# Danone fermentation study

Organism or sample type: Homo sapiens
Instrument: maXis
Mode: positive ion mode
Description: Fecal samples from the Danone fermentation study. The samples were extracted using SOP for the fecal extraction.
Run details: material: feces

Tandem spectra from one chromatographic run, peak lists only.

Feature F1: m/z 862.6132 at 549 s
859.0801 999
858.5785 823
859.5809 733
860.0867 301
244.1651 226
175.1330 216
117.0906 190
273.1870 188
302.2096 183
215.1434 170
679.4571 144
563.3737 130
233.1726 128
99.0796 117
447.2932 106
226.9517 102
795.5423 101
505.3383 94
186.1227 93
157.1203 79
737.5128 77
564.3802 76
360.2506 75
101.0963 73
853.5967 73
331.2321 72
621.4145 72
680.4572 69

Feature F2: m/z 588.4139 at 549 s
389.2493 999
447.2939 854
81.0321 644
244.1674 622
505.3330 592
186.1266 547
563.3760 462
302.2065 399
248.1632 392
267.1796 392
438.2975 381
117.0864 366
467.3091 366
380.7425 355
226.9520 340
184.8906 325
306.2056 325
496.8319 325
267.8609 318
545.3647 311

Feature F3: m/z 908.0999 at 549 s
873.6027 999
874.1050 863
874.6088 373
875.1068 212
873.0959 99
875.6044 65
872.5919 60
226.9502 55
908.1016 54

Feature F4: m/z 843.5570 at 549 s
843.5587 999
841.0785 115
841.5815 101
820.5560 66
821.0555 62
841.9127 44
821.5685 33
87.0425 28
841.2371 24
840.9046 20
226.9517 19
840.6094 15
814.5322 13
707.4664 12
822.0699 12
792.5594 11
145.0837 11
175.1371 11
792.0399 10
316.7145 10
763.5107 10
822.5483 10
797.5651 10
840.2684 10
791.5321 9
631.4042 9
769.0256 9
258.1527 8

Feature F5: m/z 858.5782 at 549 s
858.5817 999
117.0932 135
836.0870 100
505.3363 85
621.4276 72
244.1653 68
563.3774 67
99.0787 63
856.1071 61
175.1334 58
215.1483 58
302.2090 58
679.4628 57
835.5837 55
233.1794 55
677.4471 53
447.2922 52
273.1874 49
680.4604 48
737.5057 48
216.9229 47
795.5518 47
331.2237 46
856.6044 45
186.1263 43
619.4067 43
157.1220 39
836.5799 39

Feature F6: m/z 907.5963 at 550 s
874.1048 999
873.6052 978
874.6056 537
875.1118 241
875.6114 92
226.9518 68
873.1030 61
872.5905 41
874.5102 33
874.2998 31

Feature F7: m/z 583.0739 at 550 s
81.0311 999
580.3801 815
580.7195 750
580.0499 733
248.1647 664
409.2692 639
157.1057 622
267.1771 519
244.1660 489
247.8276 429
581.0574 420
380.2411 356
175.1328 352
313.1976 352
579.3712 343
438.3132 334
186.1193 326
438.2805 321
496.3209 309
524.3476 304
117.0934 274
447.3032 274
467.3076 257
505.3328 257
371.2401 249
214.1381 244
564.3851 240
302.2127 236

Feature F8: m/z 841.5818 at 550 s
820.5590 999
841.5785 901
821.0576 637
821.5579 457
87.0428 433
226.9519 397
791.5245 242
362.9273 235
203.1265 164
837.5981 155
399.2345 136
284.1606 120
792.0541 115
590.3898 111
839.5687 102
764.4924 100
229.1423 89
820.2807 89
81.0328 87
371.2455 87
299.1530 84
739.4966 84
814.0319 82
181.1757 80
451.7825 76
793.4796 76
797.5602 75
798.0652 75

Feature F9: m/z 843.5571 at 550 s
843.5573 999
841.5810 125
841.0764 73
821.0609 56
820.5566 53
87.0441 35
821.5641 35
841.2426 31
841.9097 28
791.5344 23
840.9063 23
203.1329 19
226.9546 18
792.5421 14
763.4880 13
115.0750 12
90.9764 11
822.0769 11
798.0586 11
792.0338 10
200.9505 10
798.5509 9
206.1436 8
200.1209 7
705.4372 7
841.4999 7
258.1619 7
157.1205 6

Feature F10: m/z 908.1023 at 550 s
873.6069 999
874.1062 898
874.6087 466
875.1109 253
875.6122 109
873.0884 81
226.9511 69
903.6282 45
872.5927 32

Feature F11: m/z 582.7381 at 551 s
580.0522 999
247.8314 633
580.3951 592
267.1776 476
447.2867 361
580.7163 346
525.8580 328
215.1454 290
389.2504 271
563.3751 261
438.2877 254
409.2611 248
313.1988 243
437.2814 213
273.1836 210
351.2296 210
380.2476 207
581.0579 200
244.1693 187
268.1808 187
175.1349 182
371.2487 179
302.2093 174
322.2087 174
467.8135 169
579.7230 169
467.3110 159
87.0482 154

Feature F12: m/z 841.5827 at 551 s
841.5876 999
820.5550 801
821.0540 772
821.5546 538
158.9623 326
87.0436 276
226.9524 191
792.0286 150
820.4841 147
798.0502 142
839.5826 137
430.9083 124
797.5660 123
792.5397 112
216.9254 107
271.1563 99
258.1646 94
822.5502 94
117.0925 91
822.7607 91
838.5935 88
183.0615 86
316.2117 83
822.0472 83
765.1882 81
184.8897 80
200.9568 78
791.5413 78

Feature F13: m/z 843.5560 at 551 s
843.5574 999
841.5784 127
841.0771 94
820.5519 58
821.0522 48
821.5503 24
841.9109 23
840.8965 19
87.0438 17
791.5385 15
841.2251 13
792.0354 12
822.5574 12
226.9497 10
814.5415 10
258.1640 9
362.9346 9
158.9621 9
822.0711 8
798.0683 7
841.3702 7
533.3254 7
793.0426 6
840.2674 6
229.1417 6
200.1181 6
764.1819 6
841.4822 6

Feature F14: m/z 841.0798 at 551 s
820.5596 999
841.0844 963
821.0526 745
87.0450 624
821.5609 507
226.9495 430
837.0797 330
839.5746 258
797.5511 211
792.0316 198
837.5704 196
158.9650 190
764.5189 173
791.5165 149
99.0815 141
822.0610 140
792.5408 128
765.5176 123
820.9917 123
769.0171 121
798.5474 121
820.4439 113
764.1902 111
184.8882 106
430.9126 102
474.2868 102
175.1336 98
838.5658 96

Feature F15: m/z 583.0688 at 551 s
580.3915 999
580.0515 753
81.0312 646
389.2496 400
409.2758 382
580.7204 362
247.8303 356
380.2504 350
186.1239 320
228.8147 311
117.0914 282
244.1629 273
158.9651 249
447.3020 237
496.3314 231
226.9494 228
87.0425 219
390.2529 202
579.7224 202
581.3957 199
267.1768 196
467.3025 196
467.8064 196
286.8536 190
215.1435 178
581.0431 178
487.3243 169
344.4031 160

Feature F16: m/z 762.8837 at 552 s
226.9492 999
186.1226 567
467.8031 508
525.3430 497
362.9287 470
727.4791 470
247.8333 383
762.8742 378
363.9169 373
679.4589 367
505.3282 346
360.2634 340
371.2443 319
117.0921 308
101.0736 302
273.1880 297
389.2499 297
158.9641 292
467.3083 292
744.5134 281
621.4186 270

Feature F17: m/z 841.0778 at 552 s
841.0789 999
820.5493 707
821.0485 627
821.5558 313
226.9508 304
87.0431 235
566.9008 218
837.5435 167
791.5259 164
838.5895 145
158.9646 130
764.1774 112
837.0612 103
799.5283 100
798.0751 98
316.1932 95
417.2430 90
712.9648 88
764.5216 88
822.0657 88
145.0896 86
316.7082 85
836.8789 81
784.5776 78
765.1912 76

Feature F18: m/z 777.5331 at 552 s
777.5349 999
775.0545 225
756.5252 188
200.9509 184
226.9534 174
157.1202 130
90.9756 112
773.5228 112
774.5227 102
419.2237 98
404.9964 93
363.9189 88
615.7782 84
371.2669 81
233.1598 79
537.6720 79
301.9067 77
760.4827 77
184.8912 72
301.1638 72
490.8671 72
301.9672 70
343.8953 67
646.5538 67
754.5542 67
158.9644 65
135.0007 63
242.1689 63

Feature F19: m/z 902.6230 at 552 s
873.6030 999
902.6247 698
874.1086 575
874.6152 277
226.9504 258
587.5539 167
900.6630 134
899.2732 96
873.4617 71
566.8926 66
900.1401 61
899.9571 55
898.9560 51
815.5459 50
875.1046 50
430.9125 50
899.0962 48
694.7651 42
362.9261 40
87.0464 38
588.5662 36
294.9358 35
899.6363 35
872.4837 34
873.3555 34
237.1013 33
873.0806 33
899.5790 33

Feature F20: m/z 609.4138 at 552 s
609.4138 999
590.0707 479
200.9537 146
590.4018 102
591.0702 102
337.1021 94
287.6917 81
184.8895 77
240.9605 75
475.0352 75
325.2234 65
594.5833 65
270.9809 62
412.8087 62
590.3180 62
274.9104 60
605.1820 60
87.0430 58
140.0668 58
301.7908 58
589.9864 56
607.4579 54
300.7854 52
302.2187 52
331.1395 52
605.7509 52
607.2557 52
80.9479 50

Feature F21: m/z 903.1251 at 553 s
903.1282 999
873.6055 706
874.1075 468
226.9526 236
874.6085 211
901.6116 182
900.1491 100
875.1108 92
430.9144 88
872.6111 70
587.5430 66
900.6135 65
566.9043 55
899.6684 55
362.9227 54
899.9548 53
880.2527 50
899.6229 48
899.2887 38
898.9368 37
203.1010 35
589.5496 35
879.1239 35
216.9185 34
227.9576 34
621.4219 34
847.3167 34
873.0956 34

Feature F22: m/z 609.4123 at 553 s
609.4130 999
590.0660 292
606.4263 128
590.3964 118
590.7419 110
337.1012 89
226.9489 80
607.3922 61
184.8890 53
158.9648 45
200.9538 41
216.9157 41
564.7827 38
589.1227 37
591.7676 37
380.2537 35
117.0853 34
591.0770 34
90.9767 33
476.9489 33
505.3132 33
584.7510 33
597.3831 32
597.1392 31
271.1560 30
536.1650 30
554.3625 30
573.3547 30

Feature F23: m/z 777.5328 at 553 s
777.5360 999
775.0611 86
226.9476 78
775.5521 69
215.1674 50
775.6713 49
773.5291 48
774.5065 41
157.1231 40
352.7977 40
748.5141 34
99.0791 33
757.0132 33
206.1444 32
771.9999 31
216.9245 30
775.8290 30
243.9403 30
502.9256 29
420.7957 28
767.0207 27
175.1295 26
365.1300 26
774.6556 26
518.8513 26
337.1023 25
344.8692 25
430.9030 25

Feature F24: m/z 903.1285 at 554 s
903.1245 999
873.6009 243
901.6120 239
874.0999 188
226.9495 130
900.6472 99
587.5483 86
874.6057 67
900.1497 60
362.9275 49
899.6353 39
901.1508 35
158.9642 33
873.1138 26
878.5739 24
505.3415 23
899.9451 23
498.8916 21
563.3784 21
764.1863 20
874.0130 19
679.4429 18
900.3234 17
893.1241 17
900.2858 17
891.6064 15
345.7811 14
429.3414 14

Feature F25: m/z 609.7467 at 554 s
609.7484 999
590.0685 109
590.7364 56
228.8307 47
337.0993 43
117.0911 39
158.9641 37
267.1590 37
306.2104 37
603.5519 36
601.2618 35
606.3967 34
81.0278 33
226.9499 32
274.2191 31
255.1550 30
336.9236 30
517.7316 28
561.3665 26
184.8932 25
325.2205 25
589.9677 24
607.9595 24
258.1315 23
410.7622 23
438.4846 23
302.7204 22

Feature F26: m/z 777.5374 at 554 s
777.5375 999
773.5126 56
773.8655 56
775.0471 32
774.4532 28
157.1239 27
311.9325 27
609.1444 27
774.5145 26
775.5534 26
267.1638 24
741.3354 24
775.0943 24
226.9448 23
358.8759 23
739.5090 23
158.9641 22
432.1224 22
663.4406 22
698.4127 22
200.1170 22
222.1611 22
765.5419 22
773.6326 22
81.0348 21
182.8972 21
610.8124 21
697.2872 21

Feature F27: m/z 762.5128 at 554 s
762.5119 999
87.0447 157
525.3581 136
760.0267 113
352.8009 111
362.9280 106
739.5134 106
389.2477 101
760.5496 99
409.2576 93
496.3296 93
216.9229 92
737.5179 91
226.9513 89
467.3171 84
284.8167 83
313.1915 80
186.1232 78
305.8734 73
621.4255 72
759.3567 72
758.5134 69
759.5278 66
735.4997 65

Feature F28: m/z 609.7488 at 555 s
609.7479 999
590.3926 42
247.8291 26
117.0910 25
590.0518 25
267.1782 25
228.8163 22
528.2774 22
447.2976 19
607.4990 18
505.3316 18
226.9563 17
590.7311 16
380.2474 15
200.9485 15
206.1415 15
267.8393 14
337.1052 13
606.4439 12
258.1638 11
186.1256 11
175.1354 11

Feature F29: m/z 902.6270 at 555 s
902.6252 999
900.6507 96
873.6027 79
900.1443 60
226.9501 59
874.0954 36
99.0789 21
899.6075 19
587.5482 18
874.0536 17
796.5546 16
874.6114 16
505.3335 16
175.1357 15
872.5988 15
900.9432 14
737.5007 13
559.5112 12
899.3224 12
898.6682 11
447.2969 11
853.6177 11
158.9618 11
430.9100 10
899.6710 10
255.1556 10
865.6008 10
422.8698 10

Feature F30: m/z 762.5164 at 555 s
762.5181 999
226.9459 95
739.5211 93
438.8040 93
727.9827 67
158.9598 61
175.1321 59
759.5380 55
759.4931 52
157.1239 51
737.4955 51
87.0454 50
284.8136 46
760.0311 46
445.2383 45
184.8903 44
215.1433 44
476.3372 44
371.2352 42
760.5223 42
233.1737 40
447.3037 40
293.2014 39
